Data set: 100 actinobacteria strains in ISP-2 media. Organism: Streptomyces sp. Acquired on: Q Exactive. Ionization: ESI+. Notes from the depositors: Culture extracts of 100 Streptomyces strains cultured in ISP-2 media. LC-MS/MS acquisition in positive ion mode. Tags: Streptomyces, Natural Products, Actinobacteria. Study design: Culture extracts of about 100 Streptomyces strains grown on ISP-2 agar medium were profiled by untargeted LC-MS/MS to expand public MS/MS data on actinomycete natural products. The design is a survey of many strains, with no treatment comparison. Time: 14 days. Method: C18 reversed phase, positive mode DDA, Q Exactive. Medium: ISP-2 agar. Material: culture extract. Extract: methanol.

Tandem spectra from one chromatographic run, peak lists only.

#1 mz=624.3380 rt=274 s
1) 624.338 999
2) 594.327 144
3) 595.330 23

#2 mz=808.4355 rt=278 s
1) 339.229 999
2) 321.218 344
3) 185.129 145
4) 340.232 110
5) 390.167 64
6) 168.102 55
7) 308.161 54
8) 322.221 41
9) 222.186 31
10) 357.240 28
11) 240.196 25
12) 447.250 24
13) 186.113 21
14) 203.139 21
15) 501.282 20

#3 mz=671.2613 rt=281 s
1) 671.263 999
2) 482.219 236
3) 654.261 132
4) 315.171 49
5) 636.250 42
6) 297.077 42
7) 370.130 40
8) 426.075 34
9) 448.190 29
10) 483.223 25
11) 344.070 24
12) 365.117 23
13) 653.258 22
14) 446.174 20
15) 465.218 15
16) 372.065 14
17) 428.092 14
18) 536.121 13
19) 338.129 12
20) 393.085 10
21) 510.213 10
22) 630.234 10
23) 127.076 10
24) 382.146 9
25) 654.027 9
26) 311.196 9
27) 336.115 9
28) 328.651 9
29) 545.192 8
30) 438.377 8
31) 653.524 8
32) 186.020 8
33) 339.172 8
34) 569.126 7
35) 111.044 7
36) 313.849 7

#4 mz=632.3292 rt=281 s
1) 325.176 999
2) 186.113 498
3) 168.102 295
4) 185.129 189
5) 307.166 180
6) 226.144 107
7) 390.167 95
8) 326.180 93
9) 308.160 72
10) 211.108 67
11) 279.171 65
12) 208.133 62
13) 100.039 33
14) 325.213 31
15) 187.116 22
16) 229.119 21

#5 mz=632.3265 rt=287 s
1) 325.177 999
2) 374.172 574
3) 186.113 460
4) 168.102 332
5) 185.129 238
6) 325.212 214
7) 292.166 173
8) 307.166 158
9) 226.144 107
10) 307.202 105
11) 326.180 101
12) 390.167 95
13) 308.160 94
14) 375.175 92
15) 341.208 77
16) 259.202 76
17) 211.108 72
18) 201.124 66
19) 208.134 65
20) 279.171 55
21) 100.039 42
22) 183.113 36
23) 492.282 33
24) 187.116 22
25) 203.139 22
26) 123.080 22
27) 275.139 22
28) 326.215 21
29) 162.055 21
30) 229.119 20

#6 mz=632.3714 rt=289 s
1) 374.172 999
2) 325.177 741
3) 325.213 508
4) 292.166 321
5) 307.202 292
6) 186.113 276
7) 185.129 260
8) 168.102 238
9) 375.175 198
10) 201.124 149
11) 259.202 142
12) 341.208 133
13) 390.167 127
14) 307.166 112
15) 226.144 109
16) 308.161 94
17) 326.180 90
18) 632.367 77
19) 183.113 66
20) 492.283 61
21) 326.216 58
22) 123.081 51
23) 275.139 48
24) 100.040 48
25) 211.108 43
26) 208.134 42
27) 293.170 41
28) 226.181 40
29) 340.195 38
30) 165.103 38
31) 311.197 36
32) 208.170 36
33) 107.049 36
34) 162.055 34
35) 225.197 34
36) 141.091 32

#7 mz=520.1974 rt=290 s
1) 297.076 999
2) 201.055 225
3) 144.081 170
4) 298.080 105
5) 218.118 79
6) 243.066 44
7) 130.065 33
8) 279.066 28
9) 285.076 27
10) 200.107 24
11) 426.135 23
12) 213.055 22
13) 408.124 22

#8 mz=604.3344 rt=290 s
1) 297.182 999
2) 279.171 175
3) 298.185 104
4) 197.165 97
5) 185.129 95
6) 390.167 62
7) 168.102 61
8) 198.149 51
9) 308.161 47
10) 186.113 24
11) 374.172 23

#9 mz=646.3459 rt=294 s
1) 339.192 999
2) 168.102 188
3) 321.182 168
4) 186.113 162
5) 240.160 151
6) 340.196 115
7) 185.129 92
8) 390.167 91
9) 139.076 86
10) 308.161 80
11) 201.124 78
12) 121.065 63
13) 293.186 61
14) 222.149 57
15) 137.060 48
16) 211.108 45
17) 253.119 39
18) 100.039 34
19) 154.087 26

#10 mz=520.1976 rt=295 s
1) 297.076 999
2) 201.055 223
3) 144.081 183
4) 298.080 112
5) 218.118 99
6) 315.087 54
7) 243.066 48
8) 130.065 47
9) 213.055 35
10) 200.107 33
11) 279.066 28
12) 426.135 25
13) 285.076 25
14) 444.146 24

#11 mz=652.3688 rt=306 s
1) 652.369 999
2) 622.359 120
3) 623.362 21
4) 169.087 6
5) 313.070 6

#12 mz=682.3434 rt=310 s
1) 682.344 999
2) 293.184 212
3) 393.201 157
4) 652.334 71
5) 294.188 20
6) 394.204 16
7) 562.321 14
8) 375.190 13
9) 123.081 10
10) 347.195 9
11) 608.344 9
12) 653.335 9
13) 664.335 8
14) 638.354 7
15) 380.150 7
16) 368.150 6

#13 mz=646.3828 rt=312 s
1) 339.229 999
2) 321.218 613
3) 185.129 302
4) 168.102 122
5) 340.232 118
6) 390.167 97
7) 240.196 83
8) 308.161 81
9) 322.221 67
10) 222.186 57
11) 137.096 46
12) 186.113 43
13) 239.212 39
14) 109.101 39
15) 203.139 36

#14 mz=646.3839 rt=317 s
1) 339.229 999
2) 321.218 616
3) 185.129 314
4) 168.102 152
5) 340.232 125
6) 390.166 102
7) 240.196 100
8) 308.161 86
9) 339.193 82
10) 222.185 76
11) 322.222 75
12) 109.101 47
13) 186.113 46
14) 137.096 45
15) 239.212 38
16) 203.139 33

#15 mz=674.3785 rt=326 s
1) 367.224 999
2) 168.102 391
3) 321.218 265
4) 186.113 253
5) 349.213 218
6) 185.129 168
7) 268.191 136
8) 250.181 120
9) 368.227 113
10) 243.084 96
11) 390.166 87
12) 369.153 62
13) 308.161 60
14) 100.040 36
15) 222.186 34
16) 285.218 27
17) 350.216 27
18) 182.118 26
19) 137.096 25
20) 165.091 23

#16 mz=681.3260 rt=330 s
1) 374.172 999
2) 390.167 445
3) 308.161 286
4) 201.124 250
5) 270.145 198
6) 292.166 198
7) 375.175 131
8) 102.092 81
9) 121.029 70
10) 190.050 60
11) 188.140 59
12) 391.170 57
13) 275.140 50
14) 162.055 44
15) 185.129 42
16) 681.325 40
17) 291.134 40
18) 197.129 32
19) 309.164 28
20) 561.304 26
21) 172.145 20
22) 293.169 20

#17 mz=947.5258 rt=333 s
1) 558.260 999
2) 629.298 591
3) 388.155 583
4) 501.239 338
5) 360.159 148
6) 559.263 114
7) 630.300 91
8) 242.150 68
9) 742.379 47
10) 389.157 45
11) 355.234 42
12) 502.243 40
13) 455.234 34
14) 327.240 31
15) 483.228 24

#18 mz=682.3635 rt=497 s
1) 581.244 999
2) 637.307 401
3) 584.253 238
4) 525.181 225
5) 582.247 152
6) 528.190 80
7) 585.256 79
8) 583.250 73
9) 638.310 64
10) 640.316 57
11) 527.189 49
12) 526.184 44
13) 123.042 40
14) 469.118 24
15) 393.087 23
16) 641.318 22
17) 137.057 20

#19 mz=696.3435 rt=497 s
1) 581.244 999
2) 525.181 294
3) 637.307 294
4) 582.248 162
5) 638.310 62
6) 526.185 38
7) 393.087 36
8) 469.119 26

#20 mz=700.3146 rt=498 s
1) 659.289 999
2) 660.292 218
3) 700.315 145

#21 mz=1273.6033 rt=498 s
1) 581.244 999
2) 525.181 319
3) 637.307 314
4) 582.247 87
5) 638.309 30
6) 469.119 27
7) 393.087 26

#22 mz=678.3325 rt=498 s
1) 581.244 999
2) 525.181 377
3) 637.307 190
4) 582.247 183
5) 526.184 57
6) 393.087 43
7) 469.119 37
8) 638.310 37
9) 337.024 25

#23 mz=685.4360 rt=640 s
1) 685.437 999
2) 123.042 156
3) 137.057 117
4) 209.079 109
5) 255.121 77
6) 181.084 76
7) 223.094 57
8) 267.121 57
9) 314.705 56
10) 197.079 55
11) 309.168 42
12) 329.157 39
13) 314.731 39
14) 588.167 36
15) 175.822 33
16) 116.918 33
17) 135.001 31

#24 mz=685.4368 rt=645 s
1) 685.437 999
2) 226.952 875
3) 240.968 273
4) 158.964 192
5) 123.042 118
6) 209.079 60
7) 237.110 55
8) 195.099 46
9) 362.927 45
10) 210.978 43
11) 172.980 40
12) 224.994 39
13) 267.121 38
14) 197.078 33
15) 253.141 31
16) 223.094 30
17) 294.941 30
18) 253.105 28
19) 163.073 28
20) 251.126 27
21) 179.069 26
22) 349.659 26
23) 373.962 22
24) 360.972 22
25) 235.094 22
26) 381.153 21
27) 377.173 21
28) 434.374 20
29) 205.875 20
30) 255.121 20
31) 180.076 20
32) 332.216 19
33) 307.167 19
34) 159.806 19
35) 125.022 19
